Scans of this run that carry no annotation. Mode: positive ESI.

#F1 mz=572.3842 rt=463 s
strong (>30%): 311.2953
medium (5-30%): 89.0596 133.0844 177.1131 312.2971 569.3462 569.3942 569.8510 569.8701 570.4030
weak (<5%): 121.1022 166.0891 188.0958 216.1261 232.1325 284.8305 301.1638 309.2779 333.1819 343.2529 355.3157 377.2239 387.2668 439.2422 552.4504 568.8615 570.3510 570.8588

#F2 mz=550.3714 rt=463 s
strong (>30%): 311.2932
medium (5-30%): 89.0605 188.1048 232.1264 312.2977 313.3018
weak (<5%): 85.1012 99.1131 123.1060 133.0869 134.0942 145.1209 166.0915 177.1093 221.1390 279.1920 299.2191 309.2798 310.2918 377.2117 469.3798 547.3448 547.8353 548.3619 550.3761

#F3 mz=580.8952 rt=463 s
strong (>30%): 311.2943
medium (5-30%): 89.0568 95.0830 99.1170 103.0761 133.0836 149.0976 177.1112 182.1313 188.1036 232.1277 265.2505 299.1527 312.2976 313.2959 321.6671 377.2356 387.2724 565.4492 572.3815 577.3957 577.8930 579.3806 580.8999
weak (<5%): 113.1351 281.1740 309.2903

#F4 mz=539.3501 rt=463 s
strong (>30%): 311.2928 539.3481
medium (5-30%): 89.0573 312.2980
weak (<5%): 127.1504 133.0823 134.0855 177.1139 199.1275 221.1330 243.1486 253.1184 265.1636 267.2647 311.3482 313.2950 421.2458 430.9132 439.2635 441.2682 525.2958 528.3555 528.8639 536.3345 536.8681 537.3246 537.3738 537.8431

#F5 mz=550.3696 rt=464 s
strong (>30%): 311.2936 312.2945
medium (5-30%): 89.0595 133.0851 188.1011 283.2648 469.3816 547.3338 547.8433
weak (<5%): 109.0989 166.0893 167.1132 177.1096 210.1078 221.1388 265.1632 283.1590 284.2540 297.2871 309.2799 312.2556 328.2030 365.2563 377.2126 465.2609 547.3816 548.3534 550.3636

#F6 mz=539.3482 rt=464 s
strong (>30%): 539.3486
medium (5-30%): 311.2924
weak (<5%): 89.0590 95.0853 99.1125 133.0848 166.0915 177.1129 199.1260 232.1284 267.2676 312.2961 528.3591 528.8580 536.8706 537.3784 537.8323

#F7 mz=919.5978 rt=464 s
strong (>30%): 919.5966
weak (<5%): 87.0452 89.0578 133.0828 215.1268 227.1261 283.2671 309.2771 310.2816 311.2922 312.2967 371.3451 427.3526 635.3203 677.9805 789.9903 915.6028 916.0530 916.5891 916.6262 917.0701 917.5393 917.5921 918.0871

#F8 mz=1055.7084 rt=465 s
strong (>30%): 1055.7076
weak (<5%): 89.0613 133.0842 309.2800 311.2936 312.2994 771.4384 1051.6970 1051.7583 1052.6801 1053.6832

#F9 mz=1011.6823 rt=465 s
strong (>30%): 1011.6823
weak (<5%): 311.2929 312.2961 727.4095 1007.6634 1007.7269 1008.6683 1008.7285 1009.6890

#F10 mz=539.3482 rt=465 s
strong (>30%): 539.3473
medium (5-30%): 311.2925 312.2951 537.3751
weak (<5%): 87.0337 89.0595 128.1063 133.0830 147.1209 177.1205 199.1260 225.1071 258.1691 267.2620 282.2654 283.2858 311.2155 313.2994 470.3085 486.2059 487.8660 522.3796 523.4050 528.3613 536.3347 537.3016 537.3292 537.8472

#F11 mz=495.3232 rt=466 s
strong (>30%): 495.3220
medium (5-30%): 311.2936
weak (<5%): 80.0576 81.0683 89.0586 90.0632 121.0975 123.1163 124.0891 133.0883 155.0980 177.1125 186.1117 188.1034 205.0124 239.1807 255.1994 265.1630 267.2640 287.1573 287.2428 309.2734 312.2973 313.2975 435.1989 453.3398 492.3055 493.3333

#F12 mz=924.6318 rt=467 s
strong (>30%): 924.6329
weak (<5%): 639.3537 920.5994 921.6223 922.0084

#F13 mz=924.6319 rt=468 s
strong (>30%): 924.6321
weak (<5%): 639.3542 920.6866

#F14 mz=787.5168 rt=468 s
strong (>30%): 787.5187
medium (5-30%): 311.2922
weak (<5%): 117.0898 133.0847 177.1107 195.1546 221.1162 240.1832 271.1518 283.2682 309.2834 310.2907 311.3253 312.2948 325.3119 377.2451 470.3098 541.4342 698.9497 767.4847 783.4563 783.5214 783.9904 784.4925 784.5580 784.9691 785.4998 785.5412

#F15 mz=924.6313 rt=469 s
strong (>30%): 924.6335
weak (<5%): 311.2934 639.3582 920.6044 921.5986 922.0033 922.5984

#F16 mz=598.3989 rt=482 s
strong (>30%): 598.3986
medium (5-30%): 89.0590 97.0995 596.4221
weak (<5%): 83.0992 133.0855 137.1305 148.1264 159.1151 160.1168 162.9085 166.0936 168.0972 177.1026 181.0326 210.1164 232.1243 309.2052 325.2837 380.3094 439.2566 565.9010 576.8721 579.4411 580.4413 582.5078 587.4044 594.6744

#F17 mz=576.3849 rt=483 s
strong (>30%): 576.3839
medium (5-30%): 565.8964 573.4246 574.4257
weak (<5%): 89.0586 109.1006 127.1465 133.0877 143.1092 177.1082 188.1035 285.2766 305.1542 317.1726 337.3108 338.3098 339.3199 370.3071 411.3598 421.2637 461.2377 565.3898 566.4000 569.3133 572.4261 572.8617 573.9113 574.0616

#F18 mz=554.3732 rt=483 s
strong (>30%): 554.3729
medium (5-30%): 552.3891
weak (<5%): 80.0554 89.0583 124.0754 133.0871 137.0965 166.0905 170.1984 175.1415 177.1101 179.1393 221.1372 232.1269 265.1717 320.1848 349.1831 417.2448 417.7469 483.2720 521.3312 521.4265 543.2584 543.3820 543.8791 550.7089 551.3911 551.8865

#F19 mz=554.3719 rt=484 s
strong (>30%): 554.3724
medium (5-30%): 551.3895
weak (<5%): 85.1020 89.0608 102.0701 121.1014 133.0873 158.1611 166.0943 199.1280 201.1611 204.1788 221.1419 232.1236 254.1555 255.1523 271.1809 276.1529 283.0796 336.2513 417.2477 521.3571 539.4341 543.3732 543.8843 550.2843 551.8824 552.4075

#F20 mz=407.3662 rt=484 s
strong (>30%): 407.3647
medium (5-30%): 81.0687 83.0485 83.0838 105.0981 121.0994 123.1156 125.0537 145.1136 149.1292 159.1158 161.1220 173.1319 175.1483 184.0751 188.1517 199.1439 202.1624 215.1759 228.1847 240.1810 241.1911 269.2274 272.2560 280.1617 297.0495 322.2621 365.3339

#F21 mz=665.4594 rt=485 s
strong (>30%): 665.4594
medium (5-30%): 101.0588 283.2614 311.2963 409.2175 663.4341 663.4761
weak (<5%): 87.0402 175.1099 177.1216 184.0715 315.2960 327.1798 334.7503 369.2269 383.1425 387.2377 407.2271 410.2360 425.3510 454.3792 503.9437 505.3470 506.3449 662.4244 662.4814 662.8036 663.9240

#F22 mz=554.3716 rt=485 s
strong (>30%): 554.3705
medium (5-30%): 144.0755 551.3899 552.3917
weak (<5%): 89.0607 99.0451 121.1091 133.0868 151.1137 164.1032 195.1200 254.1417 255.1394 265.1722 283.2665 305.1526 309.2751 311.2884 315.2592 339.3330 389.8018 417.2452 417.7340 430.3439 523.3062 551.8929 552.2733 552.8704

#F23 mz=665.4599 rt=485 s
strong (>30%): 665.4586
medium (5-30%): 117.0892 121.1017 184.0736 211.0982 227.1243 309.2812 311.2913 325.3322 387.2420 481.3193 481.3861 509.3866 651.4890 662.4348 662.4754 663.4406 663.4860
weak (<5%): 199.1363 239.2112 410.2119 451.3456 453.7890 455.3737 479.3812 661.9450 662.9384 663.3860

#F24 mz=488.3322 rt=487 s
strong (>30%): 488.3303
weak (<5%): 89.0609 111.1154 133.0837 141.1565 144.0738 151.1101 177.1123 189.0732 195.0959 199.1344 221.1294 233.1175 234.1842 257.1861 283.2748 285.7910 286.7165 309.2649 339.2629 344.2416 375.3159 385.3703 429.3417 445.3503 477.3378 485.3565 485.8532

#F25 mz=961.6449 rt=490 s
strong (>30%): 961.6442
medium (5-30%): 959.6378
weak (<5%): 133.0867 184.0693 199.1227 203.0998 215.1293 309.2782 311.3008 312.2942 321.2446 337.2295 481.7753 489.3652 546.2947 727.3832 774.5649 949.5518 957.0959 957.6035 957.6542 958.0999 958.6021 958.6435 958.6644 959.1058 960.0868 960.1239

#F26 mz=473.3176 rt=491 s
strong (>30%): 249.0673 305.1296 361.1959 362.1959 417.2568 473.3196
medium (5-30%): 147.1196 173.0335 250.0687 306.1277 418.2573
weak (<5%): 81.0697 119.0856 175.0354 175.1110 177.0096 215.1443 225.0338 229.0995 239.1885 239.2344 241.2006 249.0230 308.1322 397.3951 418.2006 458.2997 471.3469

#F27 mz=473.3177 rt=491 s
strong (>30%): 249.0669 305.1304 361.1883 417.2568 473.3181
medium (5-30%): 147.1109 213.1479 250.0733 306.1247 362.1928 418.2624 471.3276
weak (<5%): 99.1178 127.1094 133.1008 137.0585 137.1478 145.0979 153.1285 188.0830 193.1089 242.0732 251.0599 313.1709 363.2059 417.8766 453.3339 470.3500

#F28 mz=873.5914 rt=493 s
strong (>30%): 873.5888
medium (5-30%): 870.5450 871.0463 871.5490
weak (<5%): 89.0615 215.1415 259.1539 263.1898 283.2674 309.2801 311.2943 339.3225 411.3644 792.4919 820.4861 838.5896 841.5665 864.5561 869.5253 869.5812 869.6212 869.8882 870.0609 870.5881 870.8607 870.9628 871.5990 872.0297

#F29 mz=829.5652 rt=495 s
strong (>30%): 829.5659
medium (5-30%): 827.5353 827.5691
weak (<5%): 115.0751 123.0810 197.1176 216.1314 259.1548 263.2405 279.2293 283.2540 307.2661 309.2778 310.2829 311.2950 312.2987 324.2647 425.7831 430.3752 545.2982 825.5541 826.0240 826.5179 826.5516 826.6165 826.8025 827.0217 828.0319

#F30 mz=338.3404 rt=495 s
strong (>30%): 338.3446
medium (5-30%): 97.0660 97.1029 98.9820 107.0921 126.1319 128.0979 135.1168 142.1217 142.1661 142.9773 153.1261 163.1486 167.1337 170.1522 171.1150 179.1795 198.1815 202.1654 203.1366 210.1902 226.2125 254.2582 261.2619 281.1760 282.3180 303.3114 321.3156

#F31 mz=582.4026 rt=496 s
strong (>30%): 582.4011
medium (5-30%): 98.9864 147.1195 173.1578 213.1233 267.2184 301.2766 313.2011 579.4148 579.4862 579.8909
weak (<5%): 81.0354 89.0639 113.0921 137.1014 142.1866 171.1434 185.9799 245.0473 279.2272 359.7652 393.3563 445.2767 452.2999 556.4479 565.4052 567.4590 580.4263

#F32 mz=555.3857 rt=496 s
strong (>30%): 553.3629 553.8679 555.3886
medium (5-30%): 133.1053 155.0535 189.1664 211.1333 221.1890 283.2647 307.2711 311.2096 311.2943 538.4692 539.3128 552.3779
weak (<5%): 98.1038 123.1158 145.1016 155.1027 220.0618 291.2119 305.1279 322.0157 386.2510 496.4119 538.3687 551.8602 552.8755

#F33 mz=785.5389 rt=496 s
strong (>30%): 785.5392
medium (5-30%): 782.4836 782.9918 783.5027
weak (<5%): 143.1092 184.0718 199.1322 215.1273 227.1367 287.1593 291.1812 309.2777 311.2949 439.3516 501.2659 624.5625 704.9545 770.5475 781.5186 781.5778 781.9553 781.9978 782.0555 782.5537 783.6212 783.7757 783.8966 783.9851

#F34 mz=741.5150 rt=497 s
strong (>30%): 741.5124
medium (5-30%): 738.4934 739.4927
weak (<5%): 89.0584 163.1110 171.0973 171.1522 201.1120 227.1236 239.0822 269.1279 271.2551 281.2073 283.2639 284.2707 309.2778 311.2973 312.2912 323.2540 463.2408 483.3659 543.3749 737.4858 737.9569 738.4149 738.9650 739.0094 739.9745

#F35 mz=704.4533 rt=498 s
strong (>30%): 701.4719 701.5170 701.9687 702.4605 704.4482
medium (5-30%): 133.0847 165.0868 171.0961 199.1280 199.1454 201.1258 227.1299 284.2686 302.2041 307.2711 309.2838 310.2803 311.2968 321.2463 323.0843 379.2523 395.2502 450.2493 700.4973 700.9185 700.9677 701.1177 702.5256

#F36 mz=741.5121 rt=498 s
strong (>30%): 741.5146
medium (5-30%): 309.2809 738.4713 738.9562 739.5106
weak (<5%): 81.0289 133.0795 135.1138 147.1169 173.1208 200.1184 213.1689 215.1293 233.1496 283.2690 311.2991 321.1936 323.2585 339.3257 465.3898 736.3615 737.3530 737.5046 737.5541 737.9642 738.0075 738.5668 740.0014

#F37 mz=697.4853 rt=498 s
strong (>30%): 697.4850
medium (5-30%): 309.2813 695.4633
weak (<5%): 87.0329 145.0767 173.0798 181.0876 199.1328 227.1268 277.2362 283.2803 310.2848 323.1942 339.2496 361.2230 403.2499 413.2210 439.2689 464.2341 509.3818 679.5099 693.9323 694.4387 694.5061 694.9391 695.3827 695.5146 695.7425

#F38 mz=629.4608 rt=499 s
strong (>30%): 629.4617
medium (5-30%): 95.0841 171.1425 187.1273 309.2772 311.2946 549.4355 625.9048 626.4556 627.3982 627.4734 627.5307
weak (<5%): 89.0631 107.0881 135.1267 265.2514 283.2681 309.1819 310.2784 325.2759 333.2013 351.1110 375.3531 387.2522 443.2899 451.4206 611.4575 622.3743

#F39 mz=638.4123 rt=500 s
strong (>30%): 635.4429 638.4151
medium (5-30%): 87.0362 89.0594 110.1075 123.1121 143.1035 159.1172 163.0722 169.1241 171.1207 171.1398 175.1240 239.1547 254.1712 260.1226 263.1978 265.2426 267.1689 283.2616 309.2777 339.3330 464.3605 628.9465 635.2791 635.9218 636.4294 636.8955

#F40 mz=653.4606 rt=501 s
strong (>30%): 653.4594
medium (5-30%): 381.2339 399.2389 483.3667 637.4620 651.4109 651.4540 651.4910
weak (<5%): 89.0618 107.0861 133.0921 177.1133 211.1477 231.1013 239.1716 283.2591 295.2104 298.2713 309.2737 311.2963 397.2197 467.3680 599.4501 649.9668 650.4742 650.5035 650.9204 651.5715

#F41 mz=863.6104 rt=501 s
strong (>30%): 863.6076
medium (5-30%): 860.5563 860.6168 861.5396 861.6028
weak (<5%): 114.0680 133.0854 199.1394 307.2593 311.2903 335.2777 339.3264 429.3763 431.2227 551.3140 601.3680 669.3527 752.4710 806.5052 823.0342 859.5328 859.5762 859.8429 860.0262 861.0482 861.2047 861.2622 862.0395

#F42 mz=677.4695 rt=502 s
strong (>30%): 677.4625
medium (5-30%): 140.0844 309.2811 674.4653 674.9504 675.4598
weak (<5%): 99.0820 107.0842 137.0911 193.1269 199.1306 204.1536 229.1097 283.2597 306.2231 339.3235 391.2276 399.2082 401.2817 419.7865 422.2199 467.3607 489.3569 509.3410 643.4349 668.4254 669.0367 673.9366

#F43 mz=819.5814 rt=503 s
strong (>30%): 819.5801
medium (5-30%): 184.0735 815.5583 817.5696
weak (<5%): 151.1131 171.1483 195.1125 213.1552 215.1262 269.2113 283.2652 309.2767 310.2841 311.2931 325.2712 340.3272 353.3125 443.3302 516.2563 591.5525 815.6882 816.0155 816.5256 816.6064 816.6747 817.0522 817.5149 818.0299

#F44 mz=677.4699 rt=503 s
strong (>30%): 121.1103 173.1299 220.1429 287.1479 425.2069 673.9564 674.4547 674.5146 675.4773 675.9301
medium (5-30%): 133.0859 159.1178 183.2046 185.0679 201.0899 211.0940 212.1461 260.1594 309.2729 411.3672 430.2537 460.3496 564.4448 581.3765 601.3834 657.9485 673.5216 675.3399

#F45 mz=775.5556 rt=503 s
strong (>30%): 775.5550
medium (5-30%): 771.5178 772.0168 772.5198 773.5372
weak (<5%): 87.0456 115.0746 138.1008 157.1028 161.0957 171.1354 175.1353 185.1145 215.1356 215.1527 261.2239 283.2622 293.1983 311.2919 325.2737 447.2884 612.5061 772.5934 773.0085 773.1852 773.4853 773.9641 773.9960

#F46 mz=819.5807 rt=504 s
strong (>30%): 819.5807
medium (5-30%): 184.0739 815.5707 816.0116 816.0607 816.5071 816.5676 817.5257 817.5826
weak (<5%): 124.9983 171.1398 209.1420 215.1271 221.1452 232.1151 309.2734 310.2834 311.2903 325.2811 377.6766 481.2775 508.2746 509.3089 543.4933 651.5372 779.2330 817.0244 818.0051

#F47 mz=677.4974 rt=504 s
strong (>30%): 677.4944
medium (5-30%): 309.2751 674.4597 675.4617 675.9438
weak (<5%): 79.0653 171.0654 229.1616 265.2503 283.2390 303.1489 311.2863 364.1736 378.3337 388.2287 416.2792 419.2470 493.3817 509.3818 535.6439 612.7366 614.3932 618.7673 661.4879 674.5208 674.9370 674.9763 675.5228

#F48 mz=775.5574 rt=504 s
strong (>30%): 775.5534
medium (5-30%): 772.0233 772.4982 773.4801 773.5380
weak (<5%): 101.0979 115.0735 117.0905 133.0990 151.1110 171.1105 233.1797 283.2596 309.2810 310.2869 312.2957 340.3308 367.2087 463.2370 517.2844 625.3409 763.5029 771.5264 772.6217 772.9918 773.1190 773.9698 774.0128

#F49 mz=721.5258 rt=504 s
strong (>30%): 721.5239
medium (5-30%): 718.4730 718.5098 719.4528 719.5091
weak (<5%): 89.0591 133.0865 177.1120 197.1637 215.1266 221.1360 226.1756 243.1196 283.2607 303.1401 309.2777 311.2903 339.3217 437.2152 548.3385 551.3277 553.3408 636.4315 717.5449 718.7761 718.9664 719.4028 719.9862

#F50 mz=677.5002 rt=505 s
strong (>30%): 677.4949
medium (5-30%): 674.4928 674.5492 674.9421 675.4706
weak (<5%): 173.1319 175.1323 193.1186 199.0977 229.1396 255.2413 283.2631 287.1457 309.2811 337.3140 339.3288 367.1147 415.3044 493.3922 495.3757 506.2380 509.3849 616.3917 673.9509 674.4268 674.4642 675.0960 675.9158

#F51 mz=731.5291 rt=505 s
strong (>30%): 731.5289
weak (<5%): 138.0896 229.1461 283.2610 309.2731 310.2646 311.2910 325.2731 327.2116 339.3313 366.9165 377.1756 389.2346 419.2214 421.3506 424.3592 727.4816 727.5378 727.9931 728.4281 728.4852 728.5450 728.8004 728.9905 729.4612 729.5008 729.6308 729.9745
